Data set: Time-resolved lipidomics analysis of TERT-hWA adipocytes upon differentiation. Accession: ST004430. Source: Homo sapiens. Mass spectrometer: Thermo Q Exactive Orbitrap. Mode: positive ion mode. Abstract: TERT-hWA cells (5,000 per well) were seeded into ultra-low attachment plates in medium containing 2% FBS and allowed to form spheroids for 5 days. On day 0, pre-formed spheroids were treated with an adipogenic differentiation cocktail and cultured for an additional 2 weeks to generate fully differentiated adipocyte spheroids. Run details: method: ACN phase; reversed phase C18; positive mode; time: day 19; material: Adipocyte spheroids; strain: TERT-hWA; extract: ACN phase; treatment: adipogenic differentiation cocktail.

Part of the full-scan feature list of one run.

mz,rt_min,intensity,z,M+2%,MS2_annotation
710.6307,15.46,2.0e5,1,-,
682.5993,15.51,9.7e5,1,12,TG 38:1; C41H76O6 [M+NH4]+
687.5546,15.51,8.0e5,1,12,C41H76O6 [M+Na]+
703.5281,15.51,2.6e5,1,-,
656.5836,15.69,3.2e5,1,-,C39H74O6 [M+NH4]+
661.5390,15.69,2.7e5,1,-,
846.2938,16.04,5.2e5,1,65,
815.7014,16.09,4.2e5,1,-,SM 42:1;O2; C47H95N2O6P [M+H]+
981.2803,16.31,2.0e5,1,57,
710.6305,16.49,2.6e5,1,-,TG 40:1; C43H80O6 [M+NH4]+
715.5857,16.49,2.4e5,1,-,
795.6485,17.29,2.3e5,1,-,
790.6932,17.29,2.2e5,1,-,
351.0998,18.18,2.8e5,-,-,
818.7244,18.36,7.8e5,1,21,
823.6796,18.36,7.7e5,1,19,
839.6535,18.36,2.5e5,1,-,
792.7087,18.54,1.1e6,1,17,
797.6640,18.54,1.1e6,1,16,
813.6381,18.54,2.9e5,1,24,
766.6931,18.58,2.8e5,1,-,C47H92NO6+
771.6485,18.58,2.8e5,1,-,
692.8359,18.89,2.7e5,-,-,
770.8521,19.33,2.2e5,-,-,
851.7111,19.38,6.8e5,1,18,C53H96O6 [M+Na]+
846.7558,19.38,6.6e5,1,-,TG 50:3; C53H96O6 [M+NH4]+
867.6852,19.38,2.1e5,1,-,
820.7400,19.55,3.9e6,1,18,TG 48:2; C51H94O6 [M+NH4]+
825.6952,19.55,3.2e6,1,17,
841.6690,19.55,1.0e6,1,23,
848.7696,19.55,4.1e5,1,-,
794.7244,19.69,1.2e6,1,17,
799.6797,19.69,1.0e6,1,17,
815.6538,19.73,2.7e5,1,-,
566.8897,19.82,6.4e5,1,-,
634.8772,20.04,4.3e5,-,-,
760.8233,20.04,2.1e5,-,-,
905.7577,20.57,2.0e5,1,-,
900.8033,20.57,2.0e5,1,30,
848.7714,20.62,2.7e6,1,19,TG 50:2; C53H98O6 [M+NH4]+
853.7267,20.62,2.4e6,1,18,C53H98O6 [M+Na]+
869.7006,20.62,7.0e5,1,22,
876.8007,20.62,2.4e5,1,-,
874.7869,20.75,3.7e5,1,-,
624.8484,20.75,3.6e5,-,-,
879.7423,20.75,3.1e5,1,21,
822.7556,20.79,2.4e6,1,16,TG 48:1; C51H96O6 [M+NH4]+
827.7109,20.79,1.9e6,1,18,C51H96O6 [M+Na]+
843.6850,20.79,5.1e5,1,22,
702.8646,20.79,3.2e5,-,-,
498.9022,20.97,9.7e5,-,-,
796.7399,20.97,5.0e5,1,15,TG 46:0; C49H94O6 [M+NH4]+
801.6952,20.97,4.5e5,1,-,C49H94NaO6+
317.1154,21.24,2.1e5,-,-,
556.8609,21.41,4.4e5,-,-,
902.8181,21.50,2.9e5,1,-,TG 54:3; C57H104O6 [M+NH4]+
907.7736,21.50,2.8e5,1,20,
430.9145,21.63,1.4e6,-,-,
876.8025,21.63,7.4e5,1,23,TG 52:2; C55H102O6 [M+NH4]+
881.7579,21.63,6.5e5,1,18,C55H102O6 [M+Na]+
850.7868,21.85,8.6e5,1,20,
855.7422,21.85,7.9e5,1,17,
871.7160,21.85,2.1e5,1,-,
824.7710,22.08,4.5e5,1,20,
829.7265,22.08,3.9e5,1,-,
283.2636,26.64,4.6e5,-,-,C18H35O2+
548.5048,26.99,3.6e6,-,-,C35H66NO3+
369.1255,26.99,6.8e5,-,-,C21H22O4P+
438.3797,26.99,6.1e5,-,-,C23H52NO6+
482.4061,26.99,5.5e5,-,-,C25H56NO7+
392.2882,27.03,2.4e6,1,-,
331.0025,27.03,8.8e5,-,-,
468.3904,27.03,3.5e5,-,-,
330.0090,27.03,3.0e5,-,-,
289.2741,27.03,2.6e5,-,-,
419.3163,27.08,5.9e5,1,-,C26H43O4+
291.2533,27.08,2.3e5,-,-,
549.5082,27.12,1.5e6,1,-,
371.3161,27.12,8.2e5,-,-,C22H43O4+
271.1462,27.12,4.1e5,-,-,
545.3402,27.17,3.7e5,-,-,
328.0119,27.17,3.0e5,-,-,
399.2298,27.21,3.1e5,-,-,
331.2029,27.25,2.5e5,-,-,
329.0055,27.34,2.7e6,-,-,
280.1629,27.34,1.3e6,-,-,
259.1908,27.34,5.2e5,1,-,
492.4057,27.34,5.2e5,-,-,C30H54NO4+
475.4156,27.34,1.9e5,-,-,
361.2226,27.43,4.0e5,-,-,Tributyl citrate; C18H32O7 [M+H]+
512.4168,27.43,2.9e5,-,-,C26H58NO8+
391.2848,27.48,8.8e6,-,-,
313.1438,27.48,3.1e6,-,-,C19H20O4 [M+H]+
363.2533,27.48,1.9e5,-,-,
372.3198,27.56,2.1e5,-,-,
264.2538,27.61,2.3e5,-,-,
314.1472,27.65,6.9e5,-,-,
275.2586,27.70,2.8e5,-,-,
272.1861,27.70,2.3e5,-,-,
318.1915,27.79,2.1e5,-,-,
327.0785,27.83,1.3e6,-,-,
251.1857,27.83,6.3e5,-,-,C12H27O5+
251.0472,27.83,4.2e5,-,-,
297.2426,28.09,3.2e5,-,-,
354.2856,28.14,3.8e5,-,-,
363.1721,28.18,2.1e5,-,-,
279.1595,28.23,7.2e6,-,-,C16H23O4+
284.9616,28.23,1.5e6,-,-,C6H12Cl3O4P [M+H]+
286.9586,28.23,1.5e6,-,-,
378.2492,28.31,3.6e5,-,-,
327.0085,28.58,2.8e6,-,-,
255.1595,28.58,3.3e5,-,-,
273.1850,28.71,3.4e5,-,-,
478.3901,28.76,2.9e5,1,-,
277.1287,28.84,6.0e5,-,-,C12H21O7+
570.4588,28.84,3.1e5,-,-,C29H64NO9+
304.2487,29.46,7.9e5,-,-,
288.9557,29.46,5.4e5,-,-,
287.2221,29.68,4.5e5,-,-,
294.1552,29.68,1.9e5,-,-,
328.0818,29.99,2.7e5,-,-,
313.1930,30.04,5.6e5,-,-,
267.1959,30.70,3.0e5,1,-,
342.8692,30.70,1.9e5,-,-,
425.2154,30.87,1.9e5,-,-,
267.1724,30.96,4.0e5,-,-,
271.1156,31.10,2.0e5,-,-,
556.4430,31.14,2.4e5,-,-,
410.8569,31.49,2.8e5,-,-,
540.4480,31.49,2.2e5,-,-,
478.8447,31.63,2.2e5,-,-,
348.9906,31.85,2.3e5,-,-,
311.1470,31.85,2.0e5,-,-,
308.2800,31.89,3.4e5,-,-,C16H38NO4+
393.2989,31.94,3.5e5,-,-,
309.2041,31.98,2.6e5,-,-,
553.4602,32.02,8.2e5,1,-,
413.2669,32.07,4.4e6,-,-,
251.0006,32.07,2.2e5,-,-,
284.9105,32.11,3.2e5,-,-,
330.2197,32.11,2.7e5,-,-,
614.4848,32.16,2.3e5,-,-,
383.2047,32.20,7.5e5,-,-,
441.2984,32.20,3.5e5,-,-,
335.1257,32.33,1.2e6,1,-,
301.1414,32.38,2.5e6,1,-,
414.2704,32.38,1.2e6,-,-,
350.9875,32.38,2.3e5,-,-,
526.4325,32.42,4.2e5,-,-,C27H60NO8+
269.1364,32.42,2.2e5,-,-,
272.9418,32.47,4.0e5,-,-,
420.8856,32.55,9.4e5,-,-,
352.8979,32.55,8.5e5,-,-,
340.9292,32.55,5.6e5,1,-,
408.9169,32.55,3.8e5,1,-,
326.3786,32.55,3.6e5,1,-,
447.9047,32.55,3.5e5,-,-,
379.9171,32.55,3.1e5,-,-,
354.8949,32.55,2.9e5,-,-,
515.8925,32.55,2.8e5,-,-,
422.8823,32.55,2.6e5,-,-,
311.9295,32.55,2.2e5,-,-,
488.8733,32.60,8.0e5,1,27,
556.8608,32.60,6.6e5,-,-,
273.1677,32.60,6.3e5,1,-,
624.8483,32.60,5.2e5,-,-,
299.1106,32.60,4.9e5,-,-,
692.8358,32.60,4.8e5,-,-,
255.0591,32.60,4.3e5,-,-,
760.8233,32.60,4.0e5,-,-,
799.8314,32.60,3.6e5,-,-,
476.9046,32.60,3.5e5,-,-,
828.8106,32.60,3.1e5,-,-,
544.8922,32.60,2.8e5,-,-,
731.8442,32.60,2.7e5,-,-,
833.8253,32.60,2.6e5,-,-,
697.8506,32.60,2.5e5,-,-,
867.8188,32.60,2.5e5,-,-,
765.8382,32.60,2.3e5,-,-,
558.8578,32.60,2.3e5,-,-,
583.8799,32.60,2.2e5,-,-,
896.7977,32.60,2.1e5,-,-,
612.8795,32.60,2.1e5,-,-,
430.9144,32.64,1.8e7,1,2,
362.9266,32.64,1.7e7,1,2,
498.9019,32.64,1.2e7,1,3,
566.8894,32.64,8.9e6,1,3,
294.9392,32.64,8.9e6,1,-,
634.8769,32.64,7.0e6,1,4,
702.8643,32.64,6.1e6,1,4,
770.8517,32.64,4.8e6,1,-,
838.8391,32.64,3.9e6,1,4,
906.8267,32.64,2.6e6,-,-,
974.8142,32.64,2.0e6,-,-,
736.8580,32.64,1.5e6,1,-,
1042.8019,32.64,1.4e6,1,-,
804.8454,32.64,1.3e6,1,-,
668.8706,32.64,1.1e6,-,-,
872.8328,32.64,1.0e6,1,-,
1110.7896,32.64,1.0e6,1,-,
940.8205,32.64,8.2e5,1,-,
1178.7775,32.64,6.9e5,-,-,
1008.8080,32.64,5.6e5,-,-,
600.8833,32.64,4.3e5,-,-,
1076.7955,32.64,4.2e5,-,-,
839.3408,32.64,4.1e5,2,-,
737.3596,32.64,3.9e5,2,-,
873.3346,32.64,3.4e5,-,-,
1144.7836,32.64,3.2e5,-,-,
805.3471,32.64,3.2e5,2,-,
907.3284,32.64,3.0e5,-,-,
669.3722,32.64,2.6e5,-,-,
846.8263,32.64,2.4e5,-,-,
941.3223,32.64,2.4e5,-,-,
744.8454,32.64,2.3e5,-,-,
378.9006,32.69,7.6e5,-,-,
368.8830,32.69,7.2e5,-,-,
446.8883,32.69,7.0e5,-,-,
300.8956,32.69,6.9e5,-,-,
436.8709,32.69,6.2e5,-,-,
514.8760,32.69,5.1e5,-,-,
310.9131,32.69,4.5e5,-,-,
504.8587,32.69,4.4e5,-,-,
572.8464,32.69,4.1e5,-,-,
324.2173,32.69,3.9e5,-,-,
582.8633,32.69,3.9e5,-,-,
351.0997,32.69,3.2e5,1,-,
640.8339,32.69,3.1e5,-,-,
650.8508,32.69,3.0e5,-,-,
708.8207,32.69,2.6e5,-,-,
786.8258,32.69,2.5e5,-,-,
718.8386,32.69,2.5e5,-,-,
778.8390,32.69,2.5e5,2,-,
776.8078,32.69,2.3e5,-,-,
812.8325,32.69,2.1e5,-,-,
880.8204,32.69,2.0e5,-,-,
271.0332,32.73,2.0e5,-,-,
